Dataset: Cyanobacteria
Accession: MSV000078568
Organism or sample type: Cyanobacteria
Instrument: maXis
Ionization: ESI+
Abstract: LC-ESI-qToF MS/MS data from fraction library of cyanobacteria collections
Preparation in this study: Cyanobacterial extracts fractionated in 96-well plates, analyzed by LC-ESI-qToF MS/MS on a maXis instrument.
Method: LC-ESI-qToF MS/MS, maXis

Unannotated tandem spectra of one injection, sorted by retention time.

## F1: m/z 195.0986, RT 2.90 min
115.033|65  121.101|115  123.114|66  125.027|56  125.044|56  128.042|50
131.047|53  132.047|48  135.080|59  137.047|59  151.073|50  152.067|56
155.057|46  156.052|52  159.035|50  161.096|49  167.111|52  172.871|50
179.107|235  184.047|51  193.121|159  195.100|999

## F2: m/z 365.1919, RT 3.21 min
137.103|106  148.983|104  158.117|99  161.130|162  163.108|130  173.049|102
177.107|101  205.084|261  223.133|140  261.148|104  263.121|149  266.206|102
281.142|104  290.148|149  319.150|134  323.869|112  331.190|147  333.205|101
347.178|160  348.187|134  363.179|158  365.194|999

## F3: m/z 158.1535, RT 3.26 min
91.953|30  97.995|61  98.991|35  102.092|106  105.070|32  107.000|111
107.085|32  116.006|69  129.990|32  130.124|35  137.000|62  138.000|29
139.002|28  140.037|27  140.056|32  142.074|25  143.849|32  146.007|88
158.154|999

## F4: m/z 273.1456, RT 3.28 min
101.005|170  119.085|110  124.035|100  136.124|126  137.027|118  143.089|108
152.063|112  163.109|150  164.118|126  170.013|132  184.072|108  189.089|132
202.098|108  203.106|146  207.099|227  208.111|122  227.106|102  235.134|118
271.131|227  271.189|295  271.283|114  273.146|999

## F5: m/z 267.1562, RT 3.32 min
107.087|72  134.982|92  135.120|167  137.003|94  138.061|75  155.086|72
159.095|70  163.113|158  165.126|98  168.080|71  186.951|72  187.117|92
188.052|250  191.104|83  196.077|85  197.058|223  227.061|239  237.078|91
247.127|90  249.147|90  253.121|71  267.158|999

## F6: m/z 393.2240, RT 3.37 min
137.850|77  140.043|79  147.111|74  153.068|69  159.110|64  166.124|65
179.070|117  197.034|82  218.137|74  229.138|65  233.123|64  259.068|71
277.112|84  307.093|66  311.202|64  333.163|78  371.859|70  372.235|105
373.209|64  386.711|79  391.206|384  393.224|999

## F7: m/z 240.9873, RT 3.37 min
105.070|92  123.121|96  127.008|94  133.062|84  149.095|96  157.990|94
161.093|89  162.973|999  163.126|87  171.055|136  175.115|133  177.120|91
179.142|223  180.981|118  181.127|91  188.857|87  193.117|120  203.103|279
203.144|125  213.074|91  221.153|191  239.167|123

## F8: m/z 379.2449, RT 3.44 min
133.106|39  145.077|46  182.079|37  185.078|37  193.043|42  198.986|37
220.946|38  248.125|38  286.154|38  298.155|42  301.139|87  317.160|50
317.208|39  321.093|37  331.186|38  333.168|38  337.152|44  351.185|39
357.731|43  377.157|59  377.231|528  379.247|999

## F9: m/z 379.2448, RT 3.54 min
123.131|10  141.070|9  187.155|8  191.039|9  203.101|14  205.092|10
211.141|9  236.062|9  252.126|10  263.748|9  265.100|11  299.161|18
301.143|23  305.183|10  315.193|14  352.201|9  361.194|16  362.216|13
371.120|9  374.366|9  377.235|102  379.247|999

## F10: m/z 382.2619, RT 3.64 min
95.086|285  158.167|285  171.078|302  194.084|285  202.095|320  221.135|274
221.191|308  233.117|268  245.087|285  287.175|297  307.056|280  311.126|285
312.935|302  316.664|274  333.191|297  337.195|343  341.893|308  342.202|445
366.209|382  379.235|285  380.245|645  382.265|999

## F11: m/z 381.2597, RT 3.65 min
153.019|53  161.100|44  203.107|46  209.149|46  218.115|44  223.105|43
224.934|44  248.169|46  297.139|50  303.190|53  305.173|50  311.125|43
318.172|54  322.167|44  333.177|48  333.231|43  335.123|47  343.226|47
344.227|45  378.237|59  379.243|221  381.262|999

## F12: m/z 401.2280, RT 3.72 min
139.035|40  157.097|41  166.043|41  173.141|41  191.099|75  196.136|43
199.144|44  199.968|43  217.146|41  231.098|41  240.146|44  244.104|46
285.152|51  301.156|41  321.164|68  340.714|52  341.155|50  341.208|56
383.179|40  399.171|41  399.212|51  401.230|999

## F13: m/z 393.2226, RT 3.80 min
119.088|133  183.085|63  205.085|134  207.103|163  225.167|62  234.160|154
235.131|132  237.147|86  241.110|106  249.144|85  283.203|80  306.178|93
309.164|244  331.223|75  345.260|66  347.183|193  349.201|80  357.205|118
373.193|87  376.219|71  391.210|175  393.224|999

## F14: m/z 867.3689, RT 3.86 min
199.144|68  225.956|60  272.067|51  291.087|55  339.007|52  344.234|51
407.030|56  409.958|57  437.196|293  438.189|138  439.185|52  439.213|68
453.166|999  454.171|577  455.166|74  457.227|57  457.384|56  493.249|69
642.234|57  712.745|57  713.999|57  863.489|59

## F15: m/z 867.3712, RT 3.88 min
209.118|46  296.117|47  316.042|54  330.052|72  341.941|46  354.816|58
361.161|50  372.190|57  406.116|49  437.200|152  450.194|50  453.167|999
453.248|47  454.170|577  455.167|121  456.160|48  457.221|59  461.057|46
464.152|52  642.547|56  743.261|47  858.882|52

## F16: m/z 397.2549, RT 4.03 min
123.045|92  125.067|99  151.080|84  195.104|95  196.072|94  197.113|95
203.141|88  209.118|95  211.132|90  219.171|193  222.158|84  223.130|95
225.161|103  246.123|84  250.155|84  275.968|105  279.155|138  309.170|97
340.082|92  357.132|88  395.237|206  397.255|999

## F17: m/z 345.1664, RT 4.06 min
86.012|52  117.074|58  136.052|55  150.099|48  151.102|49  164.122|51
172.085|50  193.082|60  194.124|52  207.118|48  210.153|49  222.116|102
227.148|53  228.934|54  243.163|53  255.166|67  271.129|54  294.346|49
295.129|64  301.149|65  320.089|51  345.170|999

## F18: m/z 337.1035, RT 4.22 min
121.105|35  128.064|39  133.104|36  151.113|55  171.123|44  187.143|37
193.121|53  199.110|38  215.258|43  233.153|50  243.051|36  244.101|36
248.147|35  257.980|47  261.108|35  270.071|35  273.191|51  291.199|37
299.903|39  319.231|62  335.219|210  337.105|999

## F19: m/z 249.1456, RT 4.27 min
107.048|64  107.087|67  119.085|90  129.093|60  137.060|82  147.080|58
151.076|134  159.080|77  159.119|94  160.988|88  172.127|67  177.092|284
186.098|67  186.127|63  187.108|75  191.107|156  205.122|135  206.123|90
219.142|133  219.173|236  247.169|999  249.147|833

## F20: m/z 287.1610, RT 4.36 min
105.033|84  132.043|89  139.040|94  144.093|91  145.103|108  161.137|76
168.051|86  182.084|86  185.099|91  195.067|106  208.118|76  210.110|109
220.934|76  227.182|87  229.142|96  237.075|77  244.076|91  248.006|81
254.997|79  285.143|79  285.291|87  287.161|999

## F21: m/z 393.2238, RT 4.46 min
137.059|48  147.043|47  205.084|70  223.131|372  224.134|95  233.154|77
251.126|72  290.181|52  291.155|336  292.158|52  305.186|51  317.179|230
318.178|221  319.186|56  347.184|211  348.189|65  357.214|50  363.055|48
375.215|137  391.165|75  391.212|105  393.227|999

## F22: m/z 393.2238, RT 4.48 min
135.116|109  147.042|89  205.087|113  206.082|100  223.132|235  233.155|115
252.121|128  277.217|83  289.179|93  291.158|510  292.163|93  293.171|89
315.189|90  317.173|216  317.207|185  318.178|373  347.180|140  375.220|110
391.155|171  391.208|135  391.248|86  393.225|999

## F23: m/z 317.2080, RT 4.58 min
127.111|36  129.077|31  131.082|32  147.083|31  150.059|46  162.972|87
167.180|32  177.007|31  177.126|31  207.137|30  237.158|39  239.138|30
243.912|34  246.138|33  257.105|35  273.049|31  299.199|307  300.198|94
301.211|43  315.150|42  315.221|118  317.209|999

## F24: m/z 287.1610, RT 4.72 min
71.024|56  81.014|58  124.024|76  142.086|70  151.073|58  157.021|71
173.162|61  175.153|68  177.131|61  190.170|62  214.162|66  225.160|97
227.181|68  229.126|58  231.179|58  241.084|76  247.135|66  254.019|56
269.150|72  285.146|877  285.278|96  287.161|999

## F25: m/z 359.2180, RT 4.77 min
97.100|34  169.052|36  186.029|51  192.883|38  205.127|35  213.103|35
229.122|32  277.143|35  277.165|32  287.195|35  291.162|39  299.167|58
300.171|31  304.939|40  309.068|32  321.150|39  325.184|35  333.239|32
341.129|32  357.137|44  357.202|105  359.220|999

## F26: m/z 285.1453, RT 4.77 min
105.038|37  117.068|34  121.103|38  122.106|38  131.082|43  139.136|43
147.122|77  174.091|38  183.117|37  191.149|34  207.132|39  209.086|35
209.130|41  245.262|43  249.130|44  260.082|43  261.113|36  264.955|37
267.266|35  272.695|37  274.096|41  285.146|999

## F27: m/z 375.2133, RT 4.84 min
101.005|62  115.036|70  139.112|66  161.102|66  209.144|71  218.918|74
255.194|71  255.235|70  278.113|71  291.090|115  305.217|84  331.186|84
333.174|71  338.241|84  358.032|85  359.072|67  360.228|115  361.225|62
372.178|67  373.140|119  373.198|177  375.213|999

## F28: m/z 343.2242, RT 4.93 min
103.882|85  121.089|68  135.076|80  156.094|80  162.101|74  163.076|191
173.049|86  173.094|83  178.142|71  189.093|81  191.141|83  223.152|68
224.904|65  263.119|92  264.119|66  279.177|68  285.198|74  289.198|74
323.211|72  326.223|89  341.209|209  343.226|999

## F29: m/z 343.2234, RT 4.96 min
95.086|33  131.089|33  145.062|40  155.110|38  203.146|34  211.066|32
217.123|47  221.150|33  249.133|37  250.142|35  273.166|35  279.177|42
294.015|42  295.299|33  303.786|32  306.191|32  312.214|34  323.206|54
325.190|33  340.676|50  341.211|238  343.225|999

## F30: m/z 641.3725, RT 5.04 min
99.063|82  143.184|87  147.073|85  207.096|83  261.119|83  276.126|82
278.150|94  287.165|147  298.680|85  315.190|231  316.206|118  328.232|120
333.204|999  334.206|236  335.214|83  337.120|83  339.169|95  343.226|140
349.165|153  473.177|87  624.324|90  641.370|177

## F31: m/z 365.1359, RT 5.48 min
107.054|42  145.103|39  152.996|34  161.099|34  165.158|33  180.089|34
184.066|37  184.152|36  221.152|36  227.096|37  278.844|36  286.305|48
288.188|42  289.029|36  289.178|337  290.174|69  325.215|35  362.235|85
363.137|33  363.199|41  363.247|166  365.136|999

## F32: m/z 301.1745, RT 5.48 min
122.059|88  131.086|69  136.049|88  143.084|72  145.097|116  153.028|69
159.115|110  168.087|107  175.097|73  185.115|78  199.149|115  208.146|78
221.119|79  243.140|76  243.172|72  261.125|79  277.112|79  299.024|78
299.055|69  299.160|999  299.203|128  301.174|968

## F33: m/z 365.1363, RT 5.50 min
175.074|55  183.055|45  191.101|59  209.127|45  221.085|72  243.097|45
279.227|52  283.004|48  287.195|50  289.179|296  290.175|74  292.691|57
303.117|44  307.181|47  309.106|71  321.239|49  325.178|59  327.213|56
341.135|47  363.208|138  363.244|131  365.136|999

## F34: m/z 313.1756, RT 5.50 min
56.067|65  145.098|49  155.942|68  156.901|69  157.100|75  171.060|65
171.094|61  193.049|55  196.094|83  217.128|49  229.117|59  233.183|59
234.105|66  241.087|94  271.163|111  281.139|59  285.222|58  295.150|55
299.100|77  308.896|53  311.146|68  313.176|999

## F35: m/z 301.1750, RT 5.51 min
91.058|74  111.048|93  121.105|88  135.123|93  137.094|82  140.145|133
145.102|77  171.128|76  197.132|110  199.115|119  199.158|77  207.137|131
213.170|83  229.132|85  232.179|80  243.134|77  257.182|76  259.165|105
260.117|76  278.067|86  299.161|386  301.175|999

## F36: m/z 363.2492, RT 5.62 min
105.066|83  111.042|114  141.067|110  143.101|83  149.020|246  163.128|126
177.089|87  183.138|100  201.168|120  202.168|100  208.000|102  209.080|92
229.970|94  249.170|85  287.134|116  293.939|92  296.123|87  306.180|85
319.233|92  321.178|92  361.235|999  363.248|612

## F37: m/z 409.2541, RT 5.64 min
96.927|51  145.062|42  217.205|42  221.147|52  235.102|42  235.145|49
261.123|49  279.156|165  280.161|123  281.167|179  296.083|46  309.211|64
313.181|47  326.659|48  339.220|43  341.207|45  343.253|46  378.187|53
386.203|53  406.267|70  407.238|73  409.255|999

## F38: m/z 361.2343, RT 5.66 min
91.056|51  124.011|47  135.081|46  174.135|51  180.870|47  187.097|48
191.071|45  195.098|52  207.140|48  217.093|50  221.120|49  222.033|57
231.188|48  252.126|47  261.139|61  275.168|47  297.181|73  317.228|44
319.266|53  319.685|44  359.222|601  361.235|999

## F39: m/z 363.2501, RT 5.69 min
131.086|48  132.086|39  139.070|43  170.922|39  183.106|40  188.109|45
189.101|45  199.117|49  219.914|50  223.131|39  225.157|42  255.133|40
276.288|40  283.218|40  288.169|41  315.184|47  317.212|40  325.213|67
329.286|50  360.233|62  361.233|733  363.249|999

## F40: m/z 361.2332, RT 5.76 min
91.054|130  105.048|125  131.073|116  135.046|123  159.117|116  163.077|220
164.076|182  179.038|128  185.129|114  191.145|116  197.966|156  246.122|107
281.184|116  287.169|104  306.972|116  309.103|104  311.993|107  317.175|125
319.262|116  359.184|130  359.221|462  361.235|999

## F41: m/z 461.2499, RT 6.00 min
161.054|54  185.066|55  190.139|71  205.094|53  255.235|61  259.106|51
261.112|57  279.195|53  292.017|80  341.175|53  353.676|50  364.918|50
365.137|133  373.176|56  375.182|66  385.223|59  410.837|74  418.260|54
419.197|53  454.023|54  459.338|81  461.249|999

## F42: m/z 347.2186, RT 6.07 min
95.086|75  98.979|75  134.107|75  141.025|72  149.105|82  157.105|69
159.117|118  215.057|78  219.127|69  223.098|67  240.192|64  243.240|76
245.090|64  251.166|66  255.165|84  284.147|70  285.746|99  299.208|75
322.256|66  327.238|94  345.238|447  347.219|999

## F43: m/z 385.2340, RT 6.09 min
139.108|24  151.143|21  175.145|21  214.098|21  223.173|25  229.126|21
231.176|21  243.137|22  259.139|23  267.140|25  276.106|21  277.188|21
289.689|21  295.131|27  296.164|21  317.222|24  365.161|36  365.191|32
379.191|28  382.212|24  383.220|48  385.237|999

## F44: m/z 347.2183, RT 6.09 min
97.066|43  115.073|44  117.076|35  146.097|36  151.050|35  189.087|35
189.135|45  199.096|38  199.116|39  221.043|39  245.134|39  257.182|40
264.190|34  271.168|42  303.224|45  312.731|36  327.231|56  329.138|35
343.160|49  345.201|89  345.239|269  347.218|999

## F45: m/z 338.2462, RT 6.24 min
131.094|121  133.104|184  149.094|143  203.109|129  251.131|999  252.135|149
257.150|143  263.136|131  269.140|400  275.203|120  287.156|174  291.201|168
293.168|149  297.126|166  298.176|270  301.137|137  301.161|120  302.033|114
304.237|145  316.189|161  323.146|190  336.133|257

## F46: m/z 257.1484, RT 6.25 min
95.085|62  115.078|69  126.099|70  129.093|66  135.113|70  147.116|67
150.139|91  163.017|82  163.040|71  176.081|66  177.162|149  185.118|67
195.174|157  196.180|73  212.142|71  214.189|108  215.195|86  224.110|63
229.159|65  249.082|86  250.079|70  257.150|999

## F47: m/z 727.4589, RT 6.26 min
91.054|49  108.090|52  236.848|53  253.160|49  267.103|51  330.142|53
361.231|196  362.234|143  363.247|178  365.144|77  385.236|279  385.444|70
386.245|89  391.227|64  440.228|51  449.311|51  472.247|47  479.278|64
491.308|56  529.277|47  724.411|68  727.456|999

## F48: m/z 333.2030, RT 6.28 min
159.112|87  169.100|89  189.153|86  204.112|75  205.111|82  232.141|396
233.147|107  247.127|125  251.134|173  256.302|75  257.149|182  258.274|110
269.141|196  270.153|136  271.168|89  273.147|298  274.146|93  287.155|120
288.165|100  316.204|75  331.179|103  333.204|999

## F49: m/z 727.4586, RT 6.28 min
99.045|58  189.131|65  252.122|57  257.146|107  360.229|75  361.232|137
362.241|76  363.252|199  364.251|59  366.125|56  385.232|331  386.247|110
387.260|55  393.200|76  407.283|59  409.233|76  413.241|54  425.201|53
720.358|57  725.457|66  725.495|76  727.457|999

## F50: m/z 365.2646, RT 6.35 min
61.015|94  117.074|69  121.098|72  123.115|72  141.072|148  149.061|72
170.013|72  170.075|82  171.029|72  185.136|72  195.142|79  196.102|90
199.155|75  231.191|79  239.126|76  258.213|88  262.094|75  286.308|75
335.166|97  335.767|72  363.253|881  365.266|999

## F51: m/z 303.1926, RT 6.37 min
88.998|76  94.072|81  102.072|78  131.086|130  145.063|102  145.098|107
147.078|73  157.070|87  159.082|99  186.124|92  219.109|82  223.110|209
235.120|74  239.107|104  239.206|81  259.895|93  262.233|76  263.210|82
285.191|73  301.143|320  301.208|105  303.193|999

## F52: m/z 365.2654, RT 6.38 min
129.084|80  140.959|101  143.039|75  143.085|78  165.085|77  193.084|80
203.109|105  207.065|110  209.069|86  214.135|74  221.132|74  221.158|78
247.176|87  251.197|93  254.107|80  289.216|122  299.207|153  301.215|126
328.244|95  363.189|75  363.249|999  365.266|907

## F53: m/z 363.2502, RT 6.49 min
119.084|14  139.079|13  155.108|15  159.092|14  175.076|13  175.145|16
177.118|14  203.146|15  213.135|13  223.135|21  233.150|15  236.130|16
253.178|30  256.225|14  275.164|14  281.194|16  295.171|27  321.053|14
323.197|26  327.680|15  361.234|242  363.250|999

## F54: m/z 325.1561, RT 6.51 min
81.050|72  105.068|92  107.085|131  135.120|73  139.112|72  145.101|84
154.096|53  159.121|57  203.140|66  232.220|57  249.221|74  251.146|53
259.204|130  277.215|231  278.221|96  284.167|55  286.284|54  305.246|60
322.145|54  323.150|56  323.218|367  325.155|999

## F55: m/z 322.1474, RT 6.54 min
58.928|172  105.068|231  125.097|237  135.081|169  139.084|159  149.133|219
160.126|172  171.064|999  180.071|808  189.073|162  204.869|187  209.141|181
238.151|187  241.194|356  259.202|259  274.109|197  277.216|596  283.127|187
303.227|350  305.253|231  320.227|680  322.148|437

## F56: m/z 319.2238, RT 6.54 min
105.070|77  108.996|75  109.100|89  128.062|66  132.038|67  141.041|67
143.079|70  171.064|320  178.078|66  180.067|380  189.067|85  213.135|67
237.066|77  249.119|77  271.151|73  277.150|67  283.125|92  301.065|70
301.677|69  317.216|83  317.309|79  319.224|999

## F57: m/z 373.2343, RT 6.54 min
133.106|52  161.129|43  171.068|58  171.112|47  177.038|52  200.069|49
216.094|42  229.077|44  230.157|46  231.167|62  291.120|43  323.239|54
324.172|50  325.264|48  326.158|44  329.181|42  331.195|70  347.157|51
358.107|49  361.172|42  371.215|68  373.235|999

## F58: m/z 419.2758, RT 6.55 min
155.066|69  178.075|74  194.084|63  203.146|81  213.021|79  242.123|65
275.127|354  276.137|95  279.153|63  289.148|72  294.147|74  313.280|69
319.247|73  337.228|77  341.109|63  363.188|77  363.265|65  402.301|79
403.120|79  406.219|74  417.236|90  419.278|999

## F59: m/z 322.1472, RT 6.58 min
103.060|141  105.067|225  122.104|116  132.044|118  171.065|999  172.069|120
179.108|139  180.070|965  182.068|127  192.085|150  197.079|211  199.133|164
242.161|132  277.215|182  283.129|195  286.224|120  287.161|123  295.169|177
299.164|168  305.244|145  320.226|479  322.148|731

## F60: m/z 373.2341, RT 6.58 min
145.093|24  147.114|22  155.101|22  157.098|29  169.048|27  177.115|24
234.242|23  245.146|22  249.123|23  261.129|26  273.253|22  275.122|24
288.921|22  298.021|21  331.170|33  342.965|22  349.152|26  362.812|26
371.164|35  371.212|28  371.248|45  373.236|999

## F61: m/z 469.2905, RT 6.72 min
89.958|124  131.088|106  137.057|100  140.072|104  178.118|100  199.138|98
212.119|106  215.071|104  281.156|100  282.124|102  295.090|106  302.189|92
302.711|112  319.738|118  367.218|98  451.110|102  457.345|106  466.349|106
466.534|217  467.319|98  467.542|217  469.290|999

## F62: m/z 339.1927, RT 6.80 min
107.085|105  143.083|66  159.125|64  161.099|106  176.142|65  188.092|72
199.134|93  218.117|65  221.088|65  223.131|86  239.157|90  263.134|127
273.185|152  277.189|67  278.167|65  281.138|106  291.195|999  292.198|207
319.231|164  320.230|70  337.101|236  339.196|132

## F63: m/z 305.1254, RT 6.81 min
88.917|94  119.086|136  131.020|72  131.088|79  133.098|76  141.073|70
145.098|90  149.134|72  157.100|108  162.139|82  173.133|94  175.144|120
215.144|72  226.189|75  241.118|75  243.199|74  251.115|81  253.087|85
257.187|101  303.194|291  303.227|248  305.125|999
